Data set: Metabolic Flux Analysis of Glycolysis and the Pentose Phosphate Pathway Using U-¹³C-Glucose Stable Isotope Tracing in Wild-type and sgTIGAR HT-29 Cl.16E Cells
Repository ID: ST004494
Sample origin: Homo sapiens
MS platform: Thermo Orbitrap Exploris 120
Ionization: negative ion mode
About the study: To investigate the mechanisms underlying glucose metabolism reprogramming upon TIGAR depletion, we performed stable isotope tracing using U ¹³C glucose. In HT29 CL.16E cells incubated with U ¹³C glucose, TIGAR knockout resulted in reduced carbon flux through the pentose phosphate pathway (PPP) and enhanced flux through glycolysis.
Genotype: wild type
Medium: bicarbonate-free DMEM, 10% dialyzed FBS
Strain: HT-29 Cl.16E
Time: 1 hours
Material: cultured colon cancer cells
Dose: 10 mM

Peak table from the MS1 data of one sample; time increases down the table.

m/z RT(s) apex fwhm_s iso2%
722.8061 223 6.4e5 5 -
916.7622 223 4.2e5 5 92
941.8099 223 4.2e5 4 -
172.0010 223 2.5e5 6 -
430.8726 223 2.3e5 4 -
355.9194 223 2.0e5 4 -
920.7583 223 1.9e5 4 -
524.8545 223 1.1e6 5 60
624.8289 223 7.1e5 5 35
820.7832 223 5.7e5 5 -
1038.7833 223 5.7e5 4 -
552.8944 223 4.4e5 4 -
202.0788 223 1.7e6 3 -
112.9857 223 1.3e6 2 -
942.8050 223 1.1e6 3 30
179.0561 223 1.1e6 2 -
71.8755 223 5.0e5 4 -
846.8261 223 4.8e5 4 -
82.7619 223 2.7e5 4 -
338.9291 223 2.5e5 5 -
940.8065 224 1.6e6 4 -
203.0866 224 9.6e5 5 -
201.0710 224 3.5e5 5 -
232.9206 224 3.0e5 5 -
72.0975 224 1.9e5 4 -
255.9712 224 9.5e5 4 -
1040.7822 224 5.0e5 3 26
533.9284 224 2.6e5 4 -
822.7813 224 2.5e5 5 -
860.7182 224 2.4e5 6 -
202.0788 224 1.6e6 3 -
650.8716 224 7.3e5 4 -
748.8491 224 6.5e5 4 13
747.8544 224 6.2e5 4 -
454.9176 224 5.8e5 4 -
356.9411 224 5.2e5 4 -
632.8601 224 1.9e5 3 -
88.0404 224 4.4e5 1 -
118.0412 226 1.9e6 4 -
113.0245 226 1.1e6 6 -
179.0561 226 1.1e6 3 -
89.0429 226 1.1e6 8 -
85.0295 226 7.3e5 9 -
71.0139 226 1.4e6 2 -
185.0762 226 1.3e6 6 -
161.0456 226 5.1e5 9 -
100.0306 226 2.2e5 8 -
152.9959 226 1.2e6 2 -
201.0255 226 1.1e6 5 -
167.0657 226 5.7e5 7 -
76.0396 226 2.7e5 2 -
143.0350 226 2.5e5 9 -
74.0243 227 1.7e6 1 -
203.0230 227 2.5e5 6 -
156.9873 228 2.9e5 3 -
132.9464 228 1.7e6 1 -
916.7622 228 3.4e5 3 -
964.7675 228 2.0e5 7 -
338.9291 228 2.4e5 4 -
532.9250 228 1.7e6 6 -
784.7881 228 1.3e6 5 -
506.8883 228 5.8e5 5 -
71.8755 228 4.3e5 3 -
1038.7834 228 4.3e5 3 -
490.8570 228 3.2e5 5 -
201.0710 228 2.8e5 6 -
396.9794 228 2.7e5 5 -
494.9565 228 2.7e5 5 -
984.7391 228 2.4e5 3 -
352.9301 228 2.1e5 3 -
606.8622 228 2.0e5 5 -
686.8109 229 1.3e6 10 55
940.8066 229 1.1e6 3 75
201.0255 229 1.1e6 2 -
882.7649 229 1.0e6 4 65
588.8340 229 9.0e5 10 42
650.8715 229 6.9e5 3 -
786.7862 229 6.7e5 5 30
408.9113 229 6.6e5 5 -
310.9344 229 6.2e5 5 -
355.9463 229 6.0e5 4 -
338.9690 229 5.8e5 12 -
156.9866 229 5.1e5 3 -
846.8266 229 4.1e5 4 -
142.9752 229 3.3e5 5 -
630.9019 229 1.7e6 6 34
255.9712 229 8.6e5 3 16
980.7416 229 6.2e5 5 75
534.9226 229 4.9e5 6 -
924.8330 229 3.3e5 4 62
299.0025 229 2.6e5 12 -
886.7616 229 2.2e5 4 -
82.7619 229 2.1e5 3 -
728.8790 229 1.1e6 5 47
748.8488 229 5.4e5 3 -
604.8654 229 4.6e5 5 -
1040.7813 229 3.6e5 2 29
533.9284 229 2.7e5 5 -
785.7913 229 2.3e5 5 -
944.8036 229 2.3e5 4 -
312.9325 229 2.0e5 5 -
436.9458 230 6.5e5 11 -
826.8560 230 6.3e5 5 55
112.0517 230 3.6e5 19 -
435.9513 230 3.1e5 12 -
132.9465 230 1.6e6 3 -
337.9744 230 3.6e5 11 -
245.9844 230 3.3e5 4 -
441.9383 230 2.0e5 3 -
148.0074 231 9.6e5 5 -
86.0070 231 2.2e5 5 -
868.7895 231 1.9e5 8 -
130.0874 231 7.1e5 1 -
866.7911 231 2.9e5 9 -
544.9040 231 2.4e5 3 -
78.9590 231 2.7e5 3 -
250.9728 231 4.3e5 2 -
446.9268 232 3.5e5 2 -
614.9280 232 3.1e5 4 -
516.9511 232 2.8e5 5 27
88.0404 232 5.3e5 8 -
770.8122 232 2.1e5 6 -
320.9971 232 6.7e5 5 11
418.9740 232 4.9e5 4 -
112.9856 233 1.7e6 4 -
201.0255 233 1.4e6 5 -
211.0823 233 1.3e6 3 -
670.8372 233 3.7e5 8 -
161.0455 233 5.8e5 2 -
768.8141 233 3.1e5 11 -
159.9654 233 5.0e5 10 -
88.0404 233 4.6e5 2 -
223.0200 233 4.0e5 10 -
71.0139 233 2.9e5 3 -
572.8601 233 2.3e5 11 -
118.0510 233 1.1e6 4 -
85.0295 233 5.0e5 2 -
203.0231 233 2.1e5 13 -
221.0307 234 1.2e6 3 -
161.0456 234 7.4e5 3 -
119.0170 234 4.9e5 4 -
311.0984 234 3.2e5 2 -
235.9737 234 3.0e5 6 -
162.9824 234 2.8e5 17 -
118.0412 234 2.3e5 3 -
181.0718 234 2.2e5 4 -
113.0245 234 7.9e5 2 -
92.0345 234 4.9e5 5 -
399.1508 234 3.8e5 2 -
83.0251 234 2.5e5 8 -
112.9225 234 4.0e5 2 -
654.8633 234 2.1e5 8 -
134.0472 235 3.9e5 8 -
347.0750 235 2.8e5 3 -
130.0874 235 6.7e5 3 -
132.0303 236 2.6e5 2 -
92.0345 237 3.2e5 2 -
132.0303 237 3.9e5 2 -
143.9915 237 3.1e5 5 -
217.0030 237 5.3e5 18 -
112.9225 237 3.8e5 2 -
272.0541 237 3.0e5 3 -
242.0435 237 9.7e5 3 -
146.9660 238 3.4e5 2 -
85.0043 238 7.0e5 7 -
112.0517 238 3.4e5 4 -
114.0561 238 6.0e5 5 -
105.0193 238 3.2e5 3 -
201.0255 238 1.3e6 5 -
173.0568 239 8.8e5 2 -
92.0345 239 3.0e5 2 -
116.9725 239 4.9e5 2 -
143.9914 239 3.6e5 2 -
162.9399 239 2.8e5 5 -
112.9856 240 1.1e6 3 -
168.9894 240 5.4e5 7 -
172.9579 240 2.5e5 8 -
143.9915 240 4.2e5 2 -
154.9474 240 3.7e5 8 -
116.9286 240 4.7e5 9 -
162.9399 240 2.8e5 2 -
116.9725 240 4.5e5 2 -
112.9225 240 3.5e5 4 -
105.0193 241 3.9e5 2 -
134.0472 241 3.0e5 1 -
146.9660 241 7.0e5 4 -
203.0285 241 1.9e5 5 -
118.0510 241 6.1e5 5 -
188.0095 241 4.3e5 1 -
194.9059 241 2.0e5 3 -
112.9856 242 1.3e6 3 -
149.0455 242 8.4e5 1 -
168.9894 242 6.0e5 3 -
75.0088 242 8.7e5 1 -
105.0193 242 6.1e5 2 -
203.9835 242 2.8e5 4 -
209.1547 242 2.8e5 9 -
118.0510 243 7.8e5 2 -
118.9926 243 6.2e5 10 -
271.0912 243 3.0e5 4 -
